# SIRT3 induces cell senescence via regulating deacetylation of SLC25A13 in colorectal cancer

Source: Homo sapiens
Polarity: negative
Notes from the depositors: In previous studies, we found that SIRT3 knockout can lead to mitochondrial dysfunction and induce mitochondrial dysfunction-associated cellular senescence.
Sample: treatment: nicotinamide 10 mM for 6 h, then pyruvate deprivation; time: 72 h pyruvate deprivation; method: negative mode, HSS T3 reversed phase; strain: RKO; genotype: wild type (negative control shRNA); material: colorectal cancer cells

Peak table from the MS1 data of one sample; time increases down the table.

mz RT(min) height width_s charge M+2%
280.0121 3.23 2.0e5 27 - -
681.5158 3.23 1.7e5 27 - -
638.0620 3.25 3.8e5 53 - -
541.1700 3.25 2.3e5 13 - -
921.1713 3.25 2.2e5 14 - -
134.0453 3.26 1.8e6 26 - -
406.1026 3.26 8.8e5 14 - -
342.0943 3.26 7.8e5 38 1 -
96.8355 3.26 3.6e5 9 - -
326.1091 3.26 3.0e5 11 - -
473.0722 3.26 2.6e5 14 - -
162.0753 3.26 2.3e5 14 - -
153.0651 3.26 2.3e5 18 - -
413.0847 3.26 2.1e5 16 - -
947.0580 3.26 2.1e5 12 - -
174.0754 3.26 2.0e5 13 - -
116.9266 3.28 1.3e6 31 - -
245.0764 3.29 2.2e5 19 - -
410.0761 3.29 1.7e5 18 - -
103.0381 3.31 8.2e5 36 - -
456.0825 3.31 2.3e5 13 - -
163.0382 3.31 1.9e5 29 - -
605.5814 3.31 1.7e5 9 - -
392.0734 3.33 2.5e5 37 - -
151.0243 3.34 6.0e5 18 - -
247.0380 3.36 5.6e5 22 - -
316.0401 3.36 1.6e5 18 - -
121.0276 3.38 1.8e6 20 - -
116.9266 3.38 1.3e6 67 - -
122.0228 3.38 1.2e6 24 - -
324.0305 3.38 2.5e5 32 - -
91.0018 3.39 1.2e6 23 - -
96.9582 3.39 9.5e5 6 - -
238.0238 3.39 3.1e5 14 - -
163.0230 3.39 2.7e5 49 - -
248.0527 3.41 1.5e6 21 1 -
324.9877 3.41 5.4e5 10 - -
723.0646 3.41 3.9e5 14 2 -
84.9493 3.41 2.2e5 31 - -
150.0542 3.41 2.0e5 17 - -
88.0385 3.43 1.5e6 26 - -
383.1207 3.43 8.4e5 11 1 -
327.0222 3.43 8.1e5 23 - -
424.1343 3.43 7.7e5 9 1 -
196.0599 3.43 5.8e5 12 - -
370.9927 3.43 5.3e5 11 - -
325.9958 3.43 3.8e5 13 - -
366.9982 3.43 3.4e5 14 - -
327.9959 3.43 3.2e5 10 - -
840.0565 3.43 2.9e5 17 - -
523.0514 3.43 2.9e5 9 - -
841.0617 3.43 2.8e5 13 - -
329.0193 3.43 2.5e5 22 - -
205.0338 3.43 2.3e5 26 - -
843.0635 3.43 2.3e5 7 - -
300.0241 3.43 2.1e5 7 - -
506.0610 3.43 2.1e5 7 - -
212.0549 3.43 1.9e5 17 - -
310.0231 3.43 1.8e5 8 - -
242.0656 3.43 1.8e5 11 - -
275.0874 3.43 1.8e5 11 - -
243.0737 3.43 1.6e5 14 - -
226.0707 3.43 1.6e5 9 - -
305.0976 3.44 4.3e5 20 - -
198.0366 3.44 2.5e5 23 - -
374.1188 3.46 7.9e5 15 - -
121.0276 3.48 1.9e6 7 - -
289.1027 3.48 2.1e5 13 - -
142.0490 3.51 9.3e5 19 - -
507.1378 3.51 2.0e5 12 - -
96.9582 3.53 1.0e6 10 - -
160.8401 3.53 5.5e5 76 - -
372.1047 3.53 3.9e5 62 - -
290.8914 3.53 2.3e5 7 - -
292.8884 3.53 1.8e5 7 - -
167.0332 3.53 1.5e5 24 - -
395.0682 3.54 1.7e5 10 - -
243.0732 3.54 1.7e5 6 - -
122.0228 3.56 1.1e6 5 - -
424.5665 3.56 6.0e5 44 2 -
162.8372 3.56 5.2e5 75 - -
363.0333 3.56 1.9e5 28 - -
726.9710 3.56 1.7e5 11 - -
142.0491 3.58 9.8e5 15 - -
222.8284 3.58 5.3e5 104 - -
255.8208 3.58 2.9e5 34 - -
707.9971 3.58 2.2e5 39 - -
872.1217 3.58 1.7e5 37 - -
201.8004 3.59 6.5e5 94 - -
164.8343 3.59 1.8e5 11 - -
213.8877 3.59 1.8e5 45 - -
149.0225 3.59 1.8e5 35 - -
96.9582 3.61 9.7e5 5 - -
122.8922 3.61 2.1e5 10 - -
243.0737 3.61 1.8e5 8 - -
121.0276 3.63 1.6e6 9 - -
91.0018 3.63 8.9e5 9 - -
335.0635 3.63 2.1e5 122 - -
422.0856 3.64 1.7e6 15 1 -
203.0480 3.64 2.5e5 16 - -
169.0601 3.64 1.6e5 17 - -
134.0453 3.66 1.7e6 8 - -
257.8180 3.66 2.6e5 30 - -
154.0491 3.68 1.9e5 39 - -
101.0225 3.69 2.0e6 16 - -
147.0644 3.69 8.8e5 14 - -
336.0590 3.69 1.7e5 11 - -
122.0228 3.71 1.2e6 7 - -
172.0961 3.71 1.9e5 162 - -
129.0174 3.73 9.3e5 36 - -
127.0130 3.74 2.1e6 54 - -
131.0331 3.74 9.5e5 54 - -
88.0021 3.74 7.3e5 384 - -
145.0487 3.74 7.1e5 217 - -
129.0538 3.74 6.1e5 290 - -
215.1273 3.74 2.0e5 19 - -
88.9954 3.74 1.6e5 10 - -
121.0276 3.76 1.9e6 8 - -
78.9571 3.78 9.7e5 12 - -
96.8354 3.78 2.8e5 9 - -
136.0385 3.78 2.5e5 184 - -
330.0595 3.79 1.3e6 26 1 -
147.0644 3.79 1.1e6 13 - -
742.0651 3.79 5.6e5 41 - -
187.8593 3.79 4.2e5 109 - -
248.0762 3.79 2.3e5 37 - -
134.0453 3.81 1.8e6 11 - -
96.9582 3.81 1.0e6 41 - -
634.1268 3.81 2.2e5 18 1 -
635.0628 3.81 1.9e5 25 2 -
199.8978 3.81 1.8e5 22 - -
322.0699 3.83 1.8e5 14 - -
338.0650 3.84 2.6e5 20 - -
202.0705 3.84 2.0e5 5 - -
451.0221 3.84 1.8e5 11 - -
667.0610 3.84 1.6e5 17 - -
633.1240 3.86 9.7e5 17 - -
391.1342 3.86 1.6e5 12 - -
664.0535 3.88 4.5e5 17 1 -
743.0683 3.88 1.5e5 33 - -
362.1011 3.89 3.1e5 15 - -
178.0492 3.89 2.3e5 151 - -
153.0287 3.89 1.8e5 51 - -
301.0194 3.89 1.6e5 19 - -
121.0276 3.91 1.8e6 10 - -
105.0174 3.91 5.0e5 17 - -
148.0610 3.91 2.8e5 15 - -
82.0279 3.91 1.9e5 18 - -
117.0174 3.93 1.7e6 9 - -
133.0487 3.93 1.7e6 22 1 -
96.8363 3.93 2.6e5 20 - -
257.9140 3.94 2.0e5 13 - -
346.9814 3.94 1.5e5 21 - -
122.0228 3.96 1.3e6 17 - -
78.9572 3.96 1.0e6 67 - -
377.1185 3.96 5.6e5 14 1 -
119.0330 3.96 3.3e5 14 - -
379.0355 3.96 2.5e5 19 - -
371.9195 3.96 2.4e5 16 - -
418.0909 3.96 1.8e5 18 - -
576.0175 3.96 1.8e5 14 - -
182.0442 3.96 1.6e5 15 - -
332.9566 3.96 1.6e5 17 - -
378.0961 3.96 1.6e5 19 - -
101.0225 3.98 1.9e6 22 - -
311.0484 3.98 1.8e6 24 1 -
110.0228 3.98 1.4e6 23 1 -
140.0334 3.98 5.3e5 29 - -
243.0480 3.98 4.9e5 22 - -
357.0537 3.98 4.8e5 20 - -
243.0506 3.98 4.2e5 17 - -
96.8353 3.98 2.5e5 6 - -
243.0443 3.98 1.7e5 22 - -
200.0548 3.99 9.9e5 22 1 -
342.9854 3.99 6.7e5 22 1 66
383.9887 3.99 6.3e5 21 1 34
546.6010 3.99 4.6e5 16 2 -
275.0509 3.99 4.4e5 21 - -
394.9443 3.99 3.0e5 23 - -
401.9066 3.99 2.2e5 20 - -
390.9914 3.99 2.1e5 15 - -
341.0375 4.01 1.7e6 25 1 -
333.0926 4.01 1.2e6 25 1 -
407.8958 4.01 9.5e5 23 - -
377.9542 4.01 8.8e5 23 1 32
540.0406 4.01 7.5e5 14 1 -
259.0559 4.01 5.5e5 21 1 -
152.0334 4.01 5.2e5 24 - -
244.0581 4.01 5.1e5 20 - -
132.8659 4.01 4.0e5 43 - -
319.0773 4.01 3.7e5 21 - -
193.8139 4.01 3.3e5 94 - -
455.9700 4.01 2.4e5 25 - -
331.0769 4.01 2.3e5 14 - -
341.0281 4.01 2.3e5 20 - -
277.0666 4.01 2.2e5 19 - -
305.0612 4.02 4.2e5 11 - -
231.8934 4.02 2.3e5 110 - -
134.8631 4.02 2.1e5 41 - -
367.0613 4.02 1.9e5 15 - -
